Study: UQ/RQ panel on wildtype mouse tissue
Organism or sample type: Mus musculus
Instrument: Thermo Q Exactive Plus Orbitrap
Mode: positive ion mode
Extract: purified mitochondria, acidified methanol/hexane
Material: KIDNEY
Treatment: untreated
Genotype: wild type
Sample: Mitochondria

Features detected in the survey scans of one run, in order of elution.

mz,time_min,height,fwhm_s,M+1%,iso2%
645.479,9.68,4.6e4,1,-,-
648.374,9.69,6.9e4,1,-,-
882.422,9.69,6.0e4,1,-,-
692.401,9.69,5.6e4,1,-,-
694.419,9.69,4.5e4,1,-,-
854.571,9.69,1.0e5,1,36,14
844.534,9.69,1.1e5,1,-,-
872.537,9.69,7.0e4,1,-,-
629.314,9.69,6.5e4,2,-,-
760.487,9.69,5.0e4,1,-,-
745.413,9.69,3.5e4,1,-,-
657.364,9.69,1.1e5,1,31,-
701.397,9.69,7.7e4,1,-,-
858.596,9.70,8.9e4,2,55,-
673.339,9.70,5.6e4,1,-,-
854.581,9.70,8.7e4,1,-,-
922.722,9.70,7.3e4,3,-,-
716.551,9.70,5.2e4,291,-,-
948.741,9.70,6.5e4,2,-,-
859.732,9.70,3.5e4,1,-,-
790.843,9.70,1.5e5,1,46,-
912.740,9.70,8.9e4,2,-,-
765.815,9.70,8.1e4,1,-,-
866.442,9.70,1.5e5,1,-,-
790.233,9.70,1.4e5,2,-,-
830.573,9.70,1.1e5,0,-,-
785.588,9.70,1.1e5,1,-,-
974.759,9.70,8.3e4,1,-,-
976.767,9.70,8.2e4,1,-,-
888.450,9.70,7.4e4,1,-,-
764.233,9.70,1.6e5,3,-,-
873.714,9.70,1.6e5,6,-,-
925.745,9.70,1.1e5,2,-,-
799.996,9.70,1.0e5,0,-,-
886.730,9.70,8.4e4,4,-,-
875.728,9.70,7.6e4,2,-,-
951.756,9.70,6.6e4,1,-,-
762.365,9.70,3.5e4,1,-,-
764.747,9.71,1.5e5,2,-,-
710.514,9.71,1.2e5,3,-,-
